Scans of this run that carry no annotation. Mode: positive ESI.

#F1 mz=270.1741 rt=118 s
     Ion m/z    INTENSITY
=========================
      86.050           56
      98.016          253
     113.068           41
     136.025           55
     138.092          116
     141.067          125
     148.937           72
     166.091          201
     166.950           60
     183.121          611
     184.123           53
     195.086           96
     210.947           77
     211.119          999
     212.123          124
     253.146           51
     270.174          188

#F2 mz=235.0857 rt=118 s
     Ion m/z    INTENSITY
=========================
      90.903           42
      91.008           60
      98.931          548
     103.012          104
     105.027           53
     114.002          115
     116.946          567
     120.041          999
     121.043           70
     132.921          288
     134.960          425
     144.046          121
     146.025           51
     148.938          193
     149.932           53
     150.935          790
     152.973          310
     162.059           47
     166.951          106
     167.940           69
     168.947          139
     176.960           60
     194.973          279
     195.921           48
     210.951           51
     212.986          109

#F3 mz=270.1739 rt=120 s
     Ion m/z    INTENSITY
=========================
      98.016          225
     113.066           49
     136.025           44
     138.092          116
     141.066          133
     166.091          149
     166.952           43
     183.121          672
     184.124           70
     210.947           48
     211.119          999
     212.123          109
     253.146           45
     270.174          191

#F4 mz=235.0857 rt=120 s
     Ion m/z    INTENSITY
=========================
      91.009           45
      98.932          560
     103.011          123
     112.995           60
     114.003           88
     116.945          457
     120.041          999
     121.045           94
     132.921          186
     134.960          336
     144.044           62
     148.937           85
     150.935          501
     151.936           49
     152.974          234
     160.043           41
     162.058           71
     166.953           59
     168.947          107
     192.951           41
     194.974           95
     210.947           59
     212.983           70

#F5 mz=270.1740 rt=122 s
     Ion m/z    INTENSITY
=========================
      86.049           43
      98.016          252
     113.066           65
     138.091          132
     141.066          128
     166.091          137
     183.121          654
     184.124           85
     211.119          999
     212.122          101
     253.147           45
     270.174          203

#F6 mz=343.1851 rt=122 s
     Ion m/z    INTENSITY
=========================
      70.014          199
      86.049           57
      98.931           42
     104.991           70
     110.029           66
     127.049          999
     128.051           78
     129.063           44
     136.025           51
     155.048          752
     156.053           60
     163.044           54
     171.082          253
     183.120          172
     189.096           48
     211.117           68
     243.021           44
     286.159           52
     319.050           96

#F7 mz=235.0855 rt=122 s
     Ion m/z    INTENSITY
=========================
      84.034           41
      90.900           43
      91.008           64
      98.931          705
     103.013           68
     105.028           44
     114.001           78
     116.945          668
     120.041          999
     121.047          101
     132.921          439
     134.960          461
     144.047          126
     148.938          182
     150.935          594
     151.937           41
     152.973          325
     160.043           46
     162.059           95
     166.950           77
     167.941           91
     168.948          141
     176.959           78
     192.950           73
     194.974          246
     195.923           69
     210.948           71
     212.987          126

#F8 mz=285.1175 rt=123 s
     Ion m/z    INTENSITY
=========================
      82.005           74
      98.930           40
     110.030          999
     111.033           60
     120.041          381
     121.045           54
     141.066           54
     150.045           96
     151.047           72
     166.031           77
     212.094          331
     213.097           48
     257.120          160
     267.103           41
     268.087           67
     285.118          343

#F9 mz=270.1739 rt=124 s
     Ion m/z    INTENSITY
=========================
      86.050           43
      98.016          268
     113.066           73
     138.092          116
     141.066          150
     166.091          122
     183.121          712
     184.123           83
     211.119          999
     212.123          127
     253.146           54
     270.173          178

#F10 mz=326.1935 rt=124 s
     Ion m/z    INTENSITY
=========================
      70.014          200
      86.049          100
     116.030          260
     183.120           63
     211.119           40
     213.099          999
     214.102          140
     243.023           49
     303.048           43

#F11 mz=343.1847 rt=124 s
     Ion m/z    INTENSITY
=========================
      70.014          196
      86.049           41
     127.049          999
     128.051           50
     155.048          655
     156.052           62
     171.082           89
     183.121          132
     286.159           54
     319.049           42

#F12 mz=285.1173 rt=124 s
     Ion m/z    INTENSITY
=========================
      82.005           81
      83.012           68
      93.000           59
      95.017           48
     110.030          999
     111.032           58
     120.041          452
     121.044           46
     130.028           65
     141.066           50
     150.044           50
     151.046           58
     166.029          127
     195.063           42
     212.093          416
     213.098           58
     257.120          114
     268.090           57
     285.118          394

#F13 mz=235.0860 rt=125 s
     Ion m/z    INTENSITY
=========================
      90.903           76
      98.931          999
     103.011           75
     108.917           64
     110.029           54
     114.001           56
     116.946          859
     120.041          975
     121.046           91
     132.922          537
     134.960          514
     142.920           75
     144.045           93
     148.939          153
     149.929           53
     150.935          743
     152.939           43
     152.974          446
     160.043           45
     162.060          100
     166.954          130
     167.943           67
     168.948          143
     176.960          144
     194.974          164
     207.087           60
     210.947          117
     212.984          142

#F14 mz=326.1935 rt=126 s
     Ion m/z    INTENSITY
=========================
      70.014          192
      86.049          101
      98.016           43
     116.030          237
     130.028           41
     183.121           63
     213.099          999
     214.102          105

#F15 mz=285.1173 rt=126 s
     Ion m/z    INTENSITY
=========================
      82.004           91
      83.013           55
     110.030          999
     111.032           64
     120.041          372
     130.027           44
     166.029           77
     212.094          356
     213.096           60
     257.119          125
     268.089           73
     285.118          310

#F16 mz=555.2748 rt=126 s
     Ion m/z    INTENSITY
=========================
      70.014           65
      86.016           69
     116.031           94
     127.048          235
     143.046           83
     155.048          367
     171.047          442
     183.118          101
     185.100          117
     189.058          445
     211.121          160
     213.099          577
     229.094          122
     229.132          107
     268.112          128
     270.125           88
     286.123          999
     287.125          173
     309.054          111
     326.194          220
     327.197           67
     339.194           70
     343.148          213
     383.181          106
     456.203          547
     457.203           80
     553.263           67
     555.275          543

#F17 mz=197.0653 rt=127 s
     Ion m/z    INTENSITY
=========================
      70.014           50
      70.906           96
      71.902           53
      72.887          165
      88.922           53
      90.901          130
      98.017          260
      98.931          502
     108.917           50
     110.029           42
     116.947          435
     129.957           47
     132.920          513
     134.961          363
     138.030           55
     141.031          252
     142.032           53
     142.920           98
     148.935           66
     150.934          999
     151.936           47
     152.974          336
     155.941           53
     168.949          259
     169.064           56
     173.956          121
     195.089           70
     197.066          269

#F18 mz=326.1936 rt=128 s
     Ion m/z    INTENSITY
=========================
      70.014          185
      86.049          114
     116.030          222
     183.120           70
     213.099          999
     214.102           94

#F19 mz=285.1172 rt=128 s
     Ion m/z    INTENSITY
=========================
      82.005           67
      83.012           72
     110.030          999
     111.033           45
     120.041          384
     166.030           84
     212.094          355
     213.097           42
     224.095           40
     257.119          114
     268.089           67
     285.117          297

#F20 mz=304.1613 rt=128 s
     Ion m/z    INTENSITY
=========================
      70.015           58
      86.049          180
      91.008           74
      98.016          142
     110.030           65
     116.030          605
     120.041          134
     172.082           87
     175.057          133
     200.080          201
     217.109          521
     218.112           76
     229.132          213
     245.108          999
     246.111          124
     287.133           75
     304.161          252

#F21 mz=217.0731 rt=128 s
     Ion m/z    INTENSITY
=========================
      90.902           50
      98.932          239
     116.946          144
     130.027           41
     132.921          145
     134.960          122
     143.038           99
     144.046          999
     145.049           76
     150.935          306
     152.973          116
     168.949           59

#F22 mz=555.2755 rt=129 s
     Ion m/z    INTENSITY
=========================
      70.014           85
      86.013          154
     116.031          109
     127.050          262
     155.049          515
     156.052           71
     171.046          329
     183.120          111
     185.101          110
     189.058          291
     211.118          173
     213.099          735
     214.101           74
     229.094           62
     229.132           74
     268.111          179
     270.127           75
     286.122          999
     287.126          134
     309.163           74
     326.194          286
     339.188           62
     343.149          231
     367.187           90
     383.182           70
     456.202          414
     457.206           74
     555.276          530

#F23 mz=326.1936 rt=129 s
     Ion m/z    INTENSITY
=========================
      70.014          193
      86.050           90
      98.016           49
     116.030          231
     183.120           64
     211.120           40
     213.098          999
     214.101          116

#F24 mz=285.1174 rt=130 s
     Ion m/z    INTENSITY
=========================
      82.004           77
      83.012           66
      93.000           47
     110.030          999
     111.033           45
     120.041          389
     166.029           83
     212.093          411
     213.096           53
     257.120          116
     268.090           60
     285.118          337

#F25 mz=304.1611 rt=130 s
     Ion m/z    INTENSITY
=========================
      70.014           43
      86.050          145
      91.008           76
      98.016          165
     116.030          370
     120.041          181
     172.081           76
     175.057          130
     200.081          170
     217.109          528
     218.113           72
     229.131          134
     245.107          999
     246.109          146
     287.132           55
     304.161          205

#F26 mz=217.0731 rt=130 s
     Ion m/z    INTENSITY
=========================
      98.932          171
     116.945          136
     130.027           43
     132.921           88
     134.960          128
     143.038           85
     144.046          999
     145.049           85
     150.935          229
     152.974           92
     155.027           41
     168.949           46

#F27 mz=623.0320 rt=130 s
     Ion m/z    INTENSITY
=========================
     289.927           42
     331.940           71
     351.947           55
     353.943           42
     393.960          133
     413.970           88
     415.963           91
     455.980          124
     457.977           48
     475.988          130
     477.984          278
     496.234           40
     540.004          730
     541.005           90
     558.015          265
     623.032          999

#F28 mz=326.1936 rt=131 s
     Ion m/z    INTENSITY
=========================
      70.014          234
      86.049          116
      98.016           47
     116.030          254
     183.121           65
     213.099          999
     214.102          114

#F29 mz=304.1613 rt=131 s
     Ion m/z    INTENSITY
=========================
      86.050           73
      91.009           74
      98.016          156
     116.030          259
     120.042          139
     172.082           78
     175.056          126
     200.081          171
     217.109          487
     218.112           75
     229.133           84
     245.107          999
     246.111          135
     287.135           53
     304.161          191

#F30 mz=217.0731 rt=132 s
     Ion m/z    INTENSITY
=========================
      98.931          179
     116.946          156
     132.921          157
     134.960          146
     143.038           78
     144.046          999
     145.049           80
     150.935          302
     152.974          110
     168.948           83

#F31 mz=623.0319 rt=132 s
     Ion m/z    INTENSITY
=========================
     155.049           36
     229.094           37
     289.928           36
     331.941           67
     351.947           47
     353.943           41
     393.961          131
     413.969           73
     415.964           92
     455.981          138
     457.979           40
     475.987          169
     477.984          269
     496.235           69
     540.003          744
     541.006          100
     558.015          245
     623.031          999

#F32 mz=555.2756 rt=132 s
     Ion m/z    INTENSITY
=========================
      86.013           91
     110.031           51
     116.030           77
     127.048          220
     155.049          384
     171.046          308
     183.122           92
     185.101           58
     189.058          464
     211.119          167
     213.098          701
     214.102           75
     229.095           61
     252.111           50
     268.111          117
     270.126           52
     286.123          999
     287.125          137
     326.194          280
     343.147          194
     367.185           90
     381.168           52
     383.181           51
     456.204          415
     457.208           97
     511.295           77
     553.261           52
     555.275          477

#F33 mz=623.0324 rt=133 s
     Ion m/z    INTENSITY
=========================
     155.048           46
     229.095           47
     289.926           41
     331.941           69
     351.946           48
     353.945           42
     393.962          157
     413.967          109
     415.966          106
     455.982          131
     457.977           47
     475.989          175
     477.984          272
     478.986           36
     496.236           63
     540.004          759
     541.006           82
     558.015          261
     623.032          999

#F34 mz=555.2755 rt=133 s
     Ion m/z    INTENSITY
=========================
      70.014           71
      86.014          107
     116.030           65
     127.047          229
     129.065           72
     143.047           59
     155.049          430
     156.047           66
     171.046          395
     183.119           89
     185.099          107
     189.059          360
     211.119          212
     213.099          733
     214.102           79
     252.114           79
     268.111          118
     286.123          999
     287.126          149
     326.193          318
     327.198           80
     343.147          236
     383.185           59
     399.176           65
     456.204          530
     457.203           89
     511.296           77
     555.277          588

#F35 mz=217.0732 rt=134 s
     Ion m/z    INTENSITY
=========================
      90.901           88
      98.932          346
     116.946          287
     130.028           56
     132.921          250
     134.960          254
     142.919           41
     143.037           99
     144.046          999
     145.049           73
     150.935          481
     152.974          168
     168.947          100

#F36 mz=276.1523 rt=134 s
     Ion m/z    INTENSITY
=========================
      84.033          324
      86.013          121
      91.008          513
      98.932          563
     110.029          124
     112.033          136
     112.993          275
     116.946          567
     120.041          999
     121.044          124
     130.029          173
     132.921          219
     134.960          284
     136.042           85
     147.059          178
     150.935          420
     152.973          323
     156.043           93
     175.056          774
     176.975          122
     186.099          433
     191.945          122
     194.972          146
     214.101           96
     231.126          255
     259.124          594
     260.128          182
     276.151          204

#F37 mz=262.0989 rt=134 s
     Ion m/z    INTENSITY
=========================
      84.033           59
      91.009          762
      92.013          101
      98.931          700
     110.030           86
     116.946          644
     120.041          163
     129.064           66
     130.028          365
     131.031           81
     134.959          252
     147.057          137
     152.974          348
     156.993          189
     157.043          259
     158.027          192
     158.971           75
     175.058          999
     176.060          117
     176.977           61
     180.999          106
     182.980           93
     185.965          199
     194.987          109
     197.065           92
     200.990          421
     203.056          521
     245.071          203

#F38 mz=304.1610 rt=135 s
     Ion m/z    INTENSITY
=========================
      70.014           41
      86.049           77
      91.009           79
      98.016          170
     116.030          271
     120.041          195
     172.082           82
     175.056          130
     200.081          195
     217.109          520
     218.111           69
     229.131           77
     245.107          999
     246.110          174
     304.161          163

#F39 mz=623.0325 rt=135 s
     Ion m/z    INTENSITY
=========================
     229.095           75
     289.925           38
     331.939           52
     351.947           59
     353.943           35
     393.960          129
     413.967           88
     415.963           99
     455.982          121
     457.975           41
     475.989          123
     477.984          263
     496.235          118
     540.003          726
     541.007           96
     558.014          232
     559.018           38
     623.031          999

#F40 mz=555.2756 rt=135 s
     Ion m/z    INTENSITY
=========================
      70.014          149
      86.013          101
     110.029           64
     116.030           91
     127.048          345
     129.065          127
     142.015           63
     155.048          430
     171.046          365
     183.119          127
     185.101           83
     189.059          437
     190.061           68
     211.119          249
     212.120           67
     213.099          936
     214.100           98
     229.095          122
     229.132           70
     252.112           64
     268.111          168
     286.122          999
     287.127          123
     326.194          377
     343.148          184
     456.202          396
     511.294          136
     555.278          430

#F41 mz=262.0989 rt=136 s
     Ion m/z    INTENSITY
=========================
      84.035           74
      91.009          977
      92.012          104
      98.932          950
     110.032           72
     116.946          699
     120.041          230
     130.028          525
     131.029           67
     134.960          534
     138.981          111
     140.978           65
     147.057          166
     152.974          295
     156.994          181
     157.043          299
     158.026          144
     167.951           77
     175.057          999
     176.059          138
     176.985           67
     180.999           54
     182.978          116
     185.965          205
     194.990           77
     200.991          643
     203.056          510
     245.070          107

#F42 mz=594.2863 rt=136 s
     Ion m/z    INTENSITY
=========================
      70.014          145
     110.030          107
     127.049          666
     128.051          131
     129.065           87
     155.049          930
     156.049          144
     171.046           71
     189.059          498
     212.080           54
     213.098           77
     229.096           98
     234.102           70
     252.114          277
     286.122          999
     287.125          167
     309.141          192
     310.143           58
     343.146           95
     348.179           56
     365.168          160
     406.202          178
     407.205           67
     440.206          349
     441.212           58
     537.266          310
     538.265           80
     594.289          663

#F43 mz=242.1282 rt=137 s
     Ion m/z    INTENSITY
=========================
      70.014           81
      83.997          799
      84.034           81
      86.014          127
      86.049          824
      98.931          144
     101.029           48
     110.031           91
     116.947          175
     120.042           61
     120.937           44
     123.017           59
     125.032           78
     129.028          290
     134.959           74
     141.030          482
     152.075           66
     156.994          147
     167.950           58
     169.103          173
     170.108           55
     181.068           84
     185.966          234
     197.065          999
     197.102          673
     198.105           93
     200.990          203
     225.100           84

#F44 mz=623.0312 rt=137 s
     Ion m/z    INTENSITY
=========================
     229.095           57
     289.928           35
     331.940           81
     351.947           58
     393.961          143
     413.966           78
     415.963           91
     455.982          115
     457.977           41
     475.987          137
     477.984          287
     496.235          134
     540.003          709
     541.004           82
     558.014          269
     623.032          999

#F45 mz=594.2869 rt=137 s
     Ion m/z    INTENSITY
=========================
      70.014          101
      86.013           61
     110.030           80
     127.049          639
     129.064          136
     155.049          917
     156.047          124
     171.046           71
     189.059          386
     212.077           67
     213.097           52
     229.100           53
     234.102          102
     252.114          184
     268.111           56
     286.123          999
     287.126          168
     309.141          266
     343.147           59
     365.169          112
     406.199          146
     440.206          308
     441.210           84
     537.265          174
     538.264           62
     576.274           51
     577.279           54
     594.288          752

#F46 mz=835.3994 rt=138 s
     Ion m/z    INTENSITY
=========================
     155.049           31
     189.062           50
     252.080           21
     256.120           49
     268.112           22
     283.123           27
     284.118           26
     286.123          157
     287.126           23
     380.182           48
     456.203           65
     493.239           41
     532.248           45
     550.260          121
     551.263           41
     553.260          367
     554.264           87
     555.262           25
     594.285           23
     610.282           32
     622.027           22
     629.309           18
     647.317           51
     648.320           22
     792.405           79
     793.414           32
     817.394           18
     835.399          999

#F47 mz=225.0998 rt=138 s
     Ion m/z    INTENSITY
=========================
      70.014          446
      83.996          384
      84.033          148
      86.011           61
      86.050          867
     110.026          101
     116.031          999
     120.937           99
     125.032          104
     132.006          112
     133.045           70
     134.060          617
     138.952           87
     138.983           70
     139.049           74
     140.982           97
     141.067           65
     144.975           95
     146.026           66
     153.105          107
     154.042           62
     156.963           61
     161.076          143
     162.080           62
     179.091           66
     180.998          250
     197.100          103
     209.103           96

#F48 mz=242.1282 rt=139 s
     Ion m/z    INTENSITY
=========================
      83.997          999
      84.034          108
      85.001           55
      86.050          909
      91.009           50
      98.931          117
     110.029          100
     110.054           56
     113.069           75
     116.945          154
     125.032           45
     129.028          225
     130.029           53
     134.960          105
     141.032          106
     141.069          119
     152.074          103
     152.974           76
     155.049           49
     169.104          216
     181.067          107
     182.978           61
     185.965          154
     197.065          122
     197.102          843
     198.105           93
     200.993          104
     225.100           66

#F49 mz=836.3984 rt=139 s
     Ion m/z    INTENSITY
=========================
     155.049           17
     189.059           34
     256.122           64
     268.112           31
     283.123           32
     284.120           38
     286.123          147
     287.127           21
     352.185           13
     380.183           45
     456.202           52
     457.205           15
     493.236           30
     532.249           43
     550.258          126
     551.261           37
     553.259          278
     554.262           78
     555.263           18
     594.284           12
     610.285           23
     622.029           12
     647.315           37
     648.326           18
     792.404           85
     793.409           26
     817.383           17
     836.399          999

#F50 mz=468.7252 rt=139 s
     Ion m/z    INTENSITY
=========================
      70.014          283
      86.012          104
      86.049          148
     110.030          105
     116.030          345
     127.049          186
     129.065          211
     155.049          235
     156.046          131
     171.046          196
     181.070           80
     183.085           83
     189.059          647
     197.076          188
     208.083          108
     214.106          178
     226.098           81
     229.096          114
     229.132          999
     230.135          117
     241.108          224
     286.124          560
     287.127           79
     326.151          146
     374.680          139
     384.190          205
     428.252           86
     454.224          154

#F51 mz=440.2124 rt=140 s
     Ion m/z    INTENSITY
=========================
      70.014          329
      86.013          110
     110.030          102
     116.030          244
     127.049          147
     129.065          170
     155.049          156
     156.044           83
     169.103          999
     170.107          152
     171.047           86
     181.067           69
     189.059          378
     197.102          836
     198.105          128
     201.098           80
     213.099           69
     227.079          982
     228.082          138
     229.096          189
     230.095          113
     245.092          150
     268.110           95
     270.137          177
     286.123          243
     326.158          688
     327.164          225
     415.670           73

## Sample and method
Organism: Xenorhabdus hominickii
Acquired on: impact HD
Strain: DSM 17903
Extract: methanol
Setting: growth temperature 28 C
Medium: DSMZ medium 1
Dataset: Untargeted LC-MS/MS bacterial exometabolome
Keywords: Natural products
MassIVE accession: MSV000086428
